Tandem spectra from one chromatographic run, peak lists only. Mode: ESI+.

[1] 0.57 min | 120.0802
77.0396|0.07 / 96.9774|0.05 / 96.9961|0.18 / 103.0527|0.11 / 109.0241|0.11 / 115.0019|0.16 / 116.9267|0.05 / 117.0713|0.04 / 120.0791|1.00

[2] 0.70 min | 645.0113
136.0639|0.35 / 140.9932|0.32 / 226.9518|0.51 / 232.9622|0.37 / 251.0189|0.49 / 262.9419|0.31 / 296.9948|0.26 / 308.8509|0.38 / 330.9308|0.28 / 359.1261|0.46 / 379.7473|0.29 / 383.4102|0.38 / 429.9501|0.32 / 462.8272|0.31 / 475.1515|0.37 / 479.0006|0.28 / 481.9153|0.38 / 517.0333|0.28 / 551.2384|0.31 / 587.1763|0.46 / 622.7925|0.35 / 645.0024|1.00

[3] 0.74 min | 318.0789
135.9218|0.09 / 135.9381|0.15 / 150.0459|0.11 / 150.0647|0.18 / 154.0282|0.10 / 170.0281|0.17 / 172.0419|0.33 / 186.0241|0.15 / 189.1242|0.10 / 189.9702|0.09 / 191.0156|0.10 / 198.0911|0.10 / 237.0268|0.10 / 253.9943|0.15 / 272.0469|1.00 / 273.0488|0.11 / 290.0582|0.42 / 293.0287|0.24 / 295.0637|0.76 / 305.9889|0.11 / 311.0402|0.12 / 313.0748|0.22

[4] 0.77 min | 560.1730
83.0853|0.06 / 100.1098|0.03 / 122.0959|0.18 / 123.0966|0.05 / 140.1024|0.06 / 170.9744|0.04 / 197.0950|0.05 / 199.0902|0.04 / 202.0509|1.00 / 203.0546|0.11 / 204.0471|0.07 / 220.0608|0.30 / 297.0291|0.03 / 301.1562|0.05 / 337.0789|0.03 / 346.0729|0.04 / 350.0314|0.03 / 381.1132|0.34 / 382.1157|0.04 / 383.1048|0.04 / 388.1217|0.03 / 512.0646|0.05

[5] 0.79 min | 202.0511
119.9696|0.19 / 122.0936|1.00 / 123.1019|0.05 / 137.9725|0.08 / 140.1054|0.43 / 202.0535|0.19

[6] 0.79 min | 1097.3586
122.0946|0.05 / 197.0965|0.09 / 202.0512|1.00 / 203.0561|0.06 / 204.0526|0.03 / 220.0615|0.25 / 221.0630|0.02 / 301.1530|0.03 / 376.1542|0.04 / 381.1126|0.95 / 382.1168|0.14 / 383.1073|0.09 / 399.1239|0.02 / 555.2211|0.03 / 556.2214|0.02 / 560.1740|0.73 / 561.1774|0.14 / 562.1735|0.09 / 646.6991|0.02 / 739.2366|0.18 / 740.2311|0.05 / 741.2359|0.05

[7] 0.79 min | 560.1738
83.0842|0.10 / 119.9724|0.03 / 122.0936|0.42 / 123.0982|0.05 / 140.1025|0.04 / 197.0957|0.06 / 199.0911|0.05 / 201.9817|0.02 / 202.0511|1.00 / 203.0530|0.07 / 204.0507|0.04 / 220.0607|0.30 / 268.9400|0.03 / 301.1584|0.03 / 346.0721|0.04 / 351.0232|0.04 / 381.1141|0.29 / 382.1224|0.03 / 383.1148|0.03 / 387.1124|0.02 / 388.1169|0.04 / 512.0692|0.03

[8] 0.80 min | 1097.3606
122.0938|0.05 / 197.0942|0.15 / 199.0953|0.02 / 202.0513|0.99 / 203.0528|0.06 / 204.0499|0.04 / 220.0607|0.22 / 301.1599|0.03 / 376.1593|0.03 / 381.1128|1.00 / 382.1156|0.12 / 383.1136|0.07 / 555.2231|0.03 / 560.1741|0.85 / 561.1771|0.17 / 562.1744|0.11 / 563.1768|0.03 / 647.7050|0.02 / 739.2376|0.16 / 740.2418|0.07 / 741.2298|0.04 / 742.2249|0.02

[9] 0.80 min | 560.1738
83.0851|0.06 / 100.1111|0.02 / 119.9713|0.03 / 122.0933|0.31 / 123.0967|0.03 / 180.0716|0.02 / 197.0957|0.05 / 202.0012|0.02 / 202.0509|1.00 / 203.0541|0.06 / 204.0443|0.03 / 220.0626|0.31 / 221.0667|0.03 / 301.1612|0.02 / 346.0674|0.03 / 347.0623|0.03 / 351.0233|0.03 / 378.1075|0.02 / 381.1125|0.26 / 382.1140|0.03 / 383.1095|0.04 / 433.1026|0.03

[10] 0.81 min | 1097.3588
122.0938|0.03 / 197.0963|0.08 / 202.0513|0.78 / 203.0535|0.04 / 204.0511|0.03 / 220.0610|0.17 / 301.1568|0.03 / 376.1608|0.03 / 381.1122|0.66 / 382.1151|0.08 / 383.1131|0.07 / 399.1243|0.02 / 555.2261|0.03 / 556.2156|0.02 / 560.1741|1.00 / 561.1759|0.20 / 562.1710|0.13 / 563.1729|0.04 / 646.6975|0.02 / 739.2338|0.25 / 740.2376|0.09 / 741.2355|0.07

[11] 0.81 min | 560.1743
83.0840|0.10 / 119.9732|0.03 / 122.0930|0.28 / 123.0954|0.03 / 140.1019|0.03 / 197.0942|0.07 / 201.9899|0.02 / 202.0508|1.00 / 203.0565|0.06 / 204.0500|0.04 / 220.0616|0.30 / 221.0633|0.04 / 222.0570|0.03 / 268.9453|0.04 / 301.1541|0.03 / 346.0699|0.12 / 381.1141|0.33 / 382.1174|0.03 / 383.1053|0.07 / 387.1108|0.04 / 388.1051|0.02 / 433.0999|0.03

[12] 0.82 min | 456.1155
135.9378|0.17 / 152.9649|0.26 / 153.9456|0.34 / 170.9751|0.59 / 171.9593|0.29 / 186.9406|0.15 / 188.9846|1.00 / 189.9681|0.35 / 206.9988|0.27 / 207.9845|0.12 / 232.9263|0.16 / 250.9335|0.17 / 268.9431|0.60 / 272.0494|0.15 / 284.9136|0.19 / 313.0734|0.14 / 351.0172|0.55 / 369.7531|0.12 / 433.0976|0.74 / 434.1079|0.22 / 451.1068|0.21 / 456.1142|0.18

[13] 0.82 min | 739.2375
83.0855|0.04 / 122.0936|0.25 / 197.0992|0.09 / 202.0521|0.93 / 203.0581|0.06 / 204.0481|0.07 / 220.0604|0.25 / 254.9547|0.04 / 268.9423|0.04 / 301.1572|0.04 / 351.0210|0.06 / 381.1131|1.00 / 382.1120|0.19 / 383.1096|0.09 / 387.1063|0.06 / 468.1374|0.06 / 468.6670|0.04 / 477.1480|0.05 / 557.1638|0.06 / 558.1584|0.04 / 560.1716|0.16 / 580.1656|0.07

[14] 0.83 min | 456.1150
98.9809|0.13 / 135.9390|0.14 / 152.9606|0.11 / 153.9484|0.26 / 170.9766|0.43 / 171.9597|0.16 / 186.9415|0.12 / 188.9852|1.00 / 196.9538|0.11 / 250.9281|0.11 / 268.9418|0.28 / 272.0490|0.12 / 272.9335|0.12 / 278.0494|0.17 / 284.9179|0.17 / 286.9532|0.15 / 314.0654|0.12 / 333.0145|0.12 / 351.0195|0.29 / 433.0995|0.93 / 434.0813|0.13 / 435.1015|0.19

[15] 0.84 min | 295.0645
85.0660|0.12 / 117.0652|0.11 / 117.9227|0.13 / 154.0667|0.12 / 161.1333|0.10 / 166.0622|0.21 / 173.9540|0.10 / 189.9722|0.14 / 192.9480|0.09 / 198.0864|0.10 / 204.1366|0.11 / 209.0826|0.09 / 230.9910|0.10 / 236.0275|0.26 / 250.1162|0.11 / 254.0358|0.34 / 272.0067|0.15 / 272.0458|1.00 / 277.0466|0.12 / 277.0754|0.14 / 290.0551|0.43 / 295.0647|0.81

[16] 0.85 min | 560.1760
83.0838|0.12 / 100.0984|0.03 / 119.9726|0.04 / 122.0942|0.34 / 149.0602|0.04 / 188.9823|0.04 / 197.0975|0.11 / 198.0786|0.03 / 202.0508|1.00 / 203.0528|0.20 / 204.0542|0.09 / 205.0960|0.04 / 220.0617|0.44 / 232.0436|0.04 / 301.1584|0.05 / 346.0751|0.05 / 379.1094|0.04 / 381.0717|0.04 / 381.1142|0.50 / 382.1187|0.06 / 398.0743|0.03 / 447.0450|0.03

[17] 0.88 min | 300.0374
83.0843|0.08 / 127.1144|0.08 / 135.9362|0.15 / 157.9432|0.08 / 170.0271|0.08 / 170.9595|0.09 / 171.9588|0.07 / 176.0627|0.09 / 189.9684|0.17 / 192.8513|0.07 / 236.0305|0.21 / 254.0391|0.50 / 272.0479|1.00 / 280.2358|0.09 / 290.0567|0.66 / 291.0689|0.08 / 292.0619|0.10 / 294.7867|0.11 / 295.0254|0.11 / 295.0674|0.40 / 296.0607|0.11 / 298.1880|0.08

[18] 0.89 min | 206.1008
84.0790|0.02 / 115.0525|0.02 / 117.0570|0.02 / 118.0639|0.07 / 119.0695|0.02 / 132.0741|0.04 / 142.0654|0.04 / 143.0741|0.04 / 144.0798|0.08 / 146.0613|0.36 / 147.0601|0.02 / 148.0369|0.01 / 153.9546|0.01 / 159.0937|0.09 / 160.0819|0.02 / 170.0456|0.02 / 170.0594|0.02 / 171.1200|0.02 / 186.9606|0.01 / 188.0285|0.03 / 188.0706|1.00 / 189.0726|0.10

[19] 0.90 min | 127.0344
84.9575|0.35 / 98.0585|0.03 / 109.0245|0.03 / 116.9661|0.03 / 120.9821|0.04 / 127.0379|1.00

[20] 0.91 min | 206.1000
84.0431|0.01 / 87.0417|0.01 / 115.0485|0.02 / 116.0620|0.01 / 117.0658|0.02 / 118.0640|0.17 / 130.0606|0.01 / 132.0809|0.12 / 133.0903|0.01 / 142.0643|0.02 / 143.0701|0.02 / 144.0789|0.09 / 145.0789|0.01 / 146.0597|0.51 / 147.0631|0.05 / 159.0927|0.05 / 160.0951|0.03 / 162.0125|0.01 / 170.0578|0.06 / 188.0361|0.05 / 188.0711|1.00 / 189.0723|0.15

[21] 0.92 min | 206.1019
105.0322|0.01 / 110.0682|0.01 / 118.0650|0.13 / 118.1137|0.01 / 119.0693|0.02 / 124.9683|0.01 / 130.0621|0.03 / 132.0776|0.05 / 136.9892|0.01 / 143.0720|0.07 / 144.0821|0.10 / 146.0595|0.42 / 147.0643|0.04 / 155.0577|0.01 / 159.0925|0.11 / 160.1025|0.01 / 170.0551|0.02 / 188.0706|1.00 / 189.0726|0.07

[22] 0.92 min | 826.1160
146.0618|0.08 / 188.0679|0.18 / 203.0677|0.16 / 204.0582|0.14 / 205.0968|0.43 / 206.1021|0.12 / 209.0589|0.08 / 224.0330|0.14 / 329.1029|0.10 / 340.3644|0.09 / 373.9916|0.08 / 393.9727|0.11 / 477.9733|0.08 / 540.4811|0.12 / 590.0400|0.08 / 621.9611|0.09 / 622.0296|1.00 / 623.0253|0.19 / 624.0229|0.12 / 644.0101|0.15 / 684.6427|0.09 / 746.0906|0.08

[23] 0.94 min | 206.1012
105.0339|0.02 / 115.0544|0.04 / 117.0507|0.03 / 118.0664|0.17 / 130.0614|0.01 / 132.0779|0.06 / 133.0882|0.02 / 141.0232|0.01 / 142.0632|0.03 / 143.0722|0.04 / 144.0802|0.13 / 145.0326|0.01 / 145.0848|0.01 / 146.0593|0.61 / 147.0635|0.03 / 159.0912|0.11 / 160.0763|0.03 / 165.9670|0.01 / 170.0585|0.05 / 181.9563|0.02 / 188.0701|1.00 / 189.0721|0.12

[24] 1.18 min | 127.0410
82.0649|0.08 / 83.0457|0.07 / 84.9588|0.40 / 85.9631|0.05 / 108.0332|0.07 / 113.0337|0.07 / 127.0407|1.00

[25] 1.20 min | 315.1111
99.1161|0.03 / 105.0357|0.17 / 106.0384|0.04 / 128.0678|0.04 / 131.0010|0.05 / 136.0566|0.03 / 145.0786|0.04 / 149.0601|1.00 / 150.0619|0.13 / 168.0393|0.04 / 169.0442|0.04 / 188.0336|0.04 / 189.0026|0.03 / 195.0210|0.03 / 211.9420|0.03 / 214.0406|0.03 / 236.0458|0.03 / 240.0996|0.04 / 246.9532|0.04 / 260.1078|0.04 / 289.3220|0.04 / 292.9049|0.04

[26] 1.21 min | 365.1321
136.0787|0.14 / 152.0939|0.05 / 154.9375|0.06 / 156.0677|0.10 / 159.0073|0.10 / 213.0187|0.09 / 214.7946|0.09 / 239.0309|0.10 / 246.0464|0.07 / 289.1181|0.07 / 293.0361|0.08 / 319.8344|0.07 / 322.2115|0.06 / 327.1801|0.09 / 328.0989|0.08 / 337.2079|0.07 / 343.0354|0.07 / 347.2126|0.06 / 357.0628|0.06 / 358.9317|0.06 / 363.1447|0.06 / 365.1353|1.00

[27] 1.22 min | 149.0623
105.0303|0.07 / 105.0441|0.09 / 121.0225|0.08 / 131.0866|0.09 / 141.1329|0.06 / 149.0602|1.00

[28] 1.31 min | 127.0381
84.0431|0.05 / 84.9597|0.29 / 100.0785|0.09 / 102.9719|0.14 / 127.0407|1.00

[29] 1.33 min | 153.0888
97.9884|0.07 / 107.0479|1.00 / 108.0568|0.09 / 130.0161|0.07 / 131.9905|0.07 / 147.0648|0.06

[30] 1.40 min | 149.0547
84.0895|0.20 / 84.9570|0.30 / 91.0181|0.15 / 105.0340|1.00 / 113.9593|0.18 / 128.0229|0.37 / 130.0185|0.26 / 132.0027|0.37

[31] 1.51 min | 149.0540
84.0434|0.60 / 88.0058|0.66 / 95.0471|0.49 / 99.0023|0.63 / 105.0313|1.00 / 108.9857|0.63 / 125.0462|0.71 / 130.0506|0.57 / 132.0015|0.54 / 146.0237|0.49

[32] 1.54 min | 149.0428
81.0323|0.23 / 97.0057|0.28 / 102.9709|0.27 / 105.0362|1.00 / 108.9867|0.19 / 122.0206|0.17 / 130.0057|0.47 / 130.9867|0.24 / 131.9951|0.23 / 137.0253|0.25 / 140.0342|0.18 / 142.9822|0.41

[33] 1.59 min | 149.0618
81.0706|0.06 / 105.0299|0.34 / 126.9965|0.08 / 127.0436|0.13 / 130.0530|0.13 / 149.0589|1.00

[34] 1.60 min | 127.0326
83.0544|0.57 / 84.9599|1.00 / 85.9625|0.47 / 86.9504|0.27 / 102.9699|0.88 / 120.9775|0.31

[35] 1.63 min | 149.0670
77.0376|0.18 / 79.0528|0.15 / 105.0333|1.00 / 118.0511|0.16 / 132.0019|0.13 / 132.0965|0.10 / 147.0266|0.17

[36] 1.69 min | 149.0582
84.0414|0.07 / 84.9572|0.04 / 93.0718|0.08 / 96.0163|0.07 / 104.0074|0.04 / 105.0324|0.30 / 122.0212|0.05 / 126.9665|0.07 / 132.0050|0.10 / 135.0420|0.11 / 140.9804|0.06 / 149.0606|1.00

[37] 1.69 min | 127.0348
81.0741|0.16 / 84.9578|1.00 / 86.9421|0.09 / 102.9705|0.24 / 110.0563|0.11 / 115.9980|0.09 / 120.9799|0.16

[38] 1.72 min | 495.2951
98.0963|0.07 / 129.1387|0.08 / 155.1161|0.07 / 208.1011|0.06 / 229.0647|0.08 / 230.0270|0.08 / 232.9423|0.09 / 239.0187|0.07 / 248.9445|0.09 / 281.9356|0.08 / 337.1081|0.07 / 361.4403|0.07 / 372.2989|0.07 / 381.9373|0.07 / 394.3784|0.10 / 418.3733|0.07 / 425.8853|0.07 / 440.9279|0.07 / 460.9742|0.09 / 466.2878|0.10 / 493.2838|0.12 / 495.2966|1.00

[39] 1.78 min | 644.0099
125.0307|0.04 / 260.9782|0.04 / 273.0023|0.05 / 304.9021|0.07 / 310.9141|0.04 / 320.3068|0.06 / 372.0629|0.04 / 400.1175|0.05 / 435.9580|0.04 / 481.4816|0.05 / 513.9329|0.05 / 515.0076|0.05 / 531.0095|0.05 / 557.7956|0.04 / 559.4659|0.04 / 602.0320|0.08 / 611.9402|0.05 / 622.0371|0.05 / 622.9866|0.05 / 641.0005|0.12 / 642.0643|0.07 / 644.0073|1.00

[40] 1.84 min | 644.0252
115.0378|0.29 / 206.9739|0.25 / 219.0150|0.35 / 265.0204|0.40 / 272.8696|0.25 / 297.1254|0.35 / 319.0432|0.51 / 320.9551|0.24 / 340.9493|0.27 / 341.9026|0.41 / 401.8597|0.31 / 449.8756|0.35 / 458.9390|0.33 / 494.8110|0.27 / 497.9589|0.28 / 548.6094|0.32 / 559.0458|0.33 / 568.4543|0.28 / 640.9630|0.27 / 641.0215|1.00 / 642.2031|0.25 / 642.4899|0.25

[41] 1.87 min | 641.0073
185.0951|0.64 / 192.9830|0.40 / 231.1359|0.38 / 248.9243|0.38 / 290.0045|0.53 / 309.9015|0.47 / 310.8678|0.45 / 326.8766|0.45 / 337.1023|1.00 / 338.9099|0.45 / 359.1977|0.51 / 363.0912|0.40 / 412.9493|0.40 / 449.0854|0.55 / 487.2629|0.60 / 519.0621|0.38 / 602.0165|0.49 / 603.0314|0.44 / 604.1828|0.64 / 612.7673|0.51 / 622.0396|0.58 / 641.0095|0.71

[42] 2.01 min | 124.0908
84.0438|0.04 / 84.9586|0.09 / 107.0713|0.07 / 114.0955|0.05 / 120.9708|0.05 / 124.0876|1.00

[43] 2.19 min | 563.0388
155.1263|0.05 / 156.0120|0.05 / 187.0317|0.07 / 207.0657|0.07 / 219.0187|0.07 / 226.0771|0.07 / 261.0942|0.06 / 271.0278|0.15 / 275.0242|0.07 / 293.0094|1.00 / 295.0102|0.20 / 343.0053|0.06 / 362.9987|0.06 / 365.0154|0.08 / 379.1173|0.08 / 379.1491|0.06 / 398.9939|0.08 / 464.0810|0.07 / 472.2509|0.06 / 485.1846|0.07 / 494.4858|0.07 / 551.6948|0.07

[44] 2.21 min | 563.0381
119.0171|0.08 / 141.1030|0.08 / 215.1373|0.07 / 252.9899|0.08 / 271.0051|0.08 / 282.0635|0.07 / 293.0151|1.00 / 294.0059|0.07 / 295.0127|0.08 / 297.1229|0.08 / 311.0246|0.15 / 346.9890|0.07 / 352.9633|0.07 / 371.9671|0.11 / 402.1490|0.10 / 418.2724|0.06 / 428.8546|0.09 / 430.9783|0.06 / 468.0337|0.07 / 476.1686|0.06 / 500.9923|0.08 / 502.2390|0.10

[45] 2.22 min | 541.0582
108.0422|0.08 / 129.0565|0.09 / 156.0099|0.47 / 158.0213|0.17 / 210.9068|0.08 / 213.1201|0.09 / 214.1252|0.10 / 221.0309|0.12 / 227.1240|0.08 / 248.0725|0.10 / 255.0122|0.08 / 257.0456|0.08 / 270.9426|0.10 / 271.0331|1.00 / 272.0349|0.21 / 273.0331|0.11 / 318.1788|0.10 / 363.0065|0.10 / 459.9652|0.10 / 471.5702|0.09 / 474.5355|0.09 / 539.3106|0.09

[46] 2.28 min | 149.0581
105.0363|0.15 / 125.0065|0.08 / 126.0454|0.07 / 127.9352|0.09 / 130.0054|0.08 / 130.0567|0.06 / 132.0014|0.05 / 149.0601|1.00

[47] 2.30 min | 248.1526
84.0795|0.07 / 86.0982|0.06 / 101.0693|0.10 / 105.0399|0.07 / 112.1093|0.13 / 120.0573|0.13 / 123.0395|0.07 / 147.0472|0.06 / 155.1170|0.38 / 158.1232|0.09 / 163.0368|0.07 / 172.1468|0.07 / 177.0016|0.07 / 178.0803|0.07 / 179.0143|0.07 / 218.1407|0.07 / 225.0911|1.00 / 226.0787|0.07 / 226.0990|0.18 / 229.2040|0.51 / 240.1525|0.08 / 248.1498|0.60

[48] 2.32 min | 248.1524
112.1128|0.25 / 113.0703|0.07 / 113.1169|0.05 / 118.0854|0.11 / 119.0504|0.09 / 120.0541|0.06 / 129.1394|0.10 / 135.0434|0.06 / 147.0447|0.05 / 155.1176|0.31 / 179.0888|0.06 / 182.0737|0.05 / 202.1075|0.09 / 207.0767|0.08 / 210.0695|0.09 / 211.0683|0.06 / 213.1770|0.06 / 225.0916|1.00 / 226.0954|0.11 / 229.2007|0.47 / 230.2171|0.06 / 248.1534|0.66

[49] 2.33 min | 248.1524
84.0800|0.05 / 112.1132|0.08 / 113.0695|0.03 / 118.0840|0.11 / 119.0480|0.05 / 120.0509|0.03 / 129.1436|0.05 / 155.1171|0.17 / 163.0352|0.03 / 202.1099|0.02 / 210.0683|0.07 / 212.1726|0.04 / 218.1335|0.03 / 219.0621|0.03 / 225.0599|0.06 / 225.0914|0.68 / 226.0947|0.11 / 227.1458|0.03 / 229.2018|0.39 / 230.2059|0.07 / 239.1056|0.03 / 248.1523|1.00

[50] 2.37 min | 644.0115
132.0392|0.09 / 132.0633|0.07 / 167.0767|0.06 / 171.1174|0.08 / 259.0991|0.06 / 279.1472|0.06 / 282.9733|0.08 / 302.9519|0.07 / 349.9274|0.07 / 391.9928|0.06 / 396.7682|0.07 / 397.1859|0.07 / 401.2385|0.08 / 406.6695|0.09 / 469.0627|0.07 / 496.3044|0.08 / 571.2567|0.07 / 588.2873|0.09 / 602.0217|0.11 / 623.6781|0.11 / 641.5302|0.08 / 644.0144|1.00

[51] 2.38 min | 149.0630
93.0714|0.05 / 103.0516|0.05 / 103.8726|0.06 / 105.0409|0.05 / 107.0475|0.04 / 109.0778|0.05 / 121.0643|0.28 / 131.0038|0.04 / 132.0011|0.06 / 132.0851|0.04 / 149.0598|1.00

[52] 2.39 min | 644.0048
173.0713|0.06 / 188.0391|0.06 / 278.9878|0.08 / 286.9950|0.06 / 292.7518|0.10 / 388.3577|0.06 / 389.4483|0.07 / 454.2789|0.07 / 470.9901|0.08 / 495.2978|0.11 / 530.0002|0.05 / 530.5748|0.06 / 540.0594|0.07 / 556.1044|0.08 / 560.0416|0.05 / 569.6655|0.06 / 596.1175|0.05 / 622.0330|0.08 / 641.0172|0.14 / 641.3613|0.07 / 641.5060|0.06 / 644.0135|1.00

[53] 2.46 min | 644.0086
191.0365|0.11 / 221.9726|0.08 / 254.0677|0.11 / 314.1425|0.09 / 332.9371|0.10 / 399.0221|0.09 / 473.2916|0.11 / 488.0831|0.09 / 493.4534|0.08 / 496.0276|0.09 / 513.8771|0.09 / 520.9847|0.08 / 538.3432|0.10 / 544.8679|0.08 / 546.8950|0.10 / 557.1346|0.08 / 582.2756|0.08 / 602.0203|0.10 / 609.9079|0.08 / 610.3864|0.09 / 641.0034|0.17 / 644.0099|1.00

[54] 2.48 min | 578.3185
136.0759|0.20 / 157.0954|0.04 / 167.0816|0.05 / 185.0944|0.08 / 215.1392|1.00 / 216.1445|0.16 / 249.1618|0.23 / 250.1649|0.06 / 277.1550|0.08 / 284.1628|0.11 / 298.1814|0.05 / 302.1724|0.42 / 303.1807|0.17 / 313.1474|0.05 / 364.1877|0.11 / 365.1989|0.05 / 399.0477|0.05 / 449.2238|0.05 / 460.1320|0.05 / 487.5470|0.05 / 505.0139|0.04 / 578.3173|0.50

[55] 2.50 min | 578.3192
86.0966|0.02 / 136.0743|0.18 / 137.0792|0.02 / 157.0964|0.06 / 185.0901|0.08 / 187.1043|0.01 / 213.1217|0.02 / 215.1388|1.00 / 216.1418|0.05 / 242.0628|0.02 / 249.1628|0.09 / 250.1601|0.02 / 277.1537|0.06 / 302.1716|0.50 / 303.1723|0.07 / 337.1044|0.02 / 364.1880|0.06 / 365.1936|0.03 / 466.0816|0.02 / 472.9857|0.02 / 487.5142|0.02 / 578.3195|0.51

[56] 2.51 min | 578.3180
86.0981|0.03 / 136.0753|0.22 / 157.0981|0.17 / 185.0934|0.13 / 186.0928|0.02 / 201.1224|0.02 / 215.1387|1.00 / 216.1416|0.19 / 217.1450|0.01 / 249.1605|0.21 / 250.1651|0.04 / 277.1573|0.13 / 278.1579|0.04 / 284.1592|0.02 / 302.1706|0.70 / 303.1741|0.12 / 364.1856|0.07 / 365.1896|0.02 / 560.3034|0.04 / 561.3023|0.02 / 562.3044|0.02 / 578.3182|0.92

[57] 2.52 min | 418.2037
123.0465|0.25 / 123.0878|0.18 / 124.0477|0.10 / 152.0825|0.10 / 165.0538|0.41 / 185.1098|0.11 / 194.0831|0.09 / 235.1414|0.09 / 236.1277|1.00 / 237.1302|0.25 / 253.1523|0.96 / 254.1385|0.12 / 254.1572|0.13 / 255.1593|0.10 / 282.9397|0.10 / 287.8970|0.10 / 337.0504|0.09 / 344.0383|0.12 / 359.1776|0.12 / 367.0516|0.10 / 381.0183|0.11 / 418.2039|0.42

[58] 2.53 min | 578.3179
86.0952|0.03 / 136.0766|0.19 / 137.0804|0.04 / 157.0993|0.08 / 185.0922|0.11 / 186.0954|0.02 / 215.1392|1.00 / 216.1415|0.12 / 249.1593|0.11 / 277.1525|0.10 / 278.1621|0.02 / 284.1638|0.02 / 302.1707|0.51 / 303.1737|0.14 / 346.1782|0.02 / 364.1887|0.09 / 365.1917|0.03 / 401.3252|0.02 / 443.2313|0.02 / 531.3724|0.02 / 560.3105|0.04 / 578.3177|0.67

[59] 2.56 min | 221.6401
84.9603|0.05 / 99.0853|0.05 / 100.0768|0.04 / 105.0413|0.05 / 107.0062|0.06 / 107.0479|1.00 / 108.0518|0.04 / 112.1120|0.07 / 121.0624|0.11 / 130.0606|0.04 / 149.0586|0.11 / 163.0727|0.05 / 176.0728|0.04 / 177.9554|0.05 / 178.0896|0.04 / 188.9840|0.05 / 206.1178|0.44 / 206.9568|0.04 / 207.0877|0.06 / 207.1229|0.12 / 212.0042|0.05 / 216.9888|0.04

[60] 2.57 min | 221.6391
100.0796|0.04 / 107.0489|1.00 / 108.0523|0.04 / 121.0649|0.06 / 122.1065|0.05 / 123.9602|0.03 / 124.0735|0.03 / 141.9565|0.03 / 146.1617|0.06 / 149.0550|0.03 / 171.9467|0.03 / 172.9516|0.04 / 175.0091|0.04 / 176.1125|0.05 / 184.0054|0.04 / 192.1047|0.04 / 202.1399|0.05 / 206.1185|0.21 / 207.1200|0.16 / 220.0349|0.03

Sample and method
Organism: Homo sapiens
MS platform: impact
Study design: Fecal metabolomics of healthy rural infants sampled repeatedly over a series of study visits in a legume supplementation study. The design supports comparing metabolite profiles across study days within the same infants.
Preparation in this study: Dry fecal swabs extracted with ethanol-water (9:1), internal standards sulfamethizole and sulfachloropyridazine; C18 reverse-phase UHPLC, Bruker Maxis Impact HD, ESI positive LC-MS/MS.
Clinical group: healthy
Method: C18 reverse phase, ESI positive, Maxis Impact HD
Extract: ethanol-water (9:1)
Time: day 6
Material: feces
Title: Malawi Legume Study
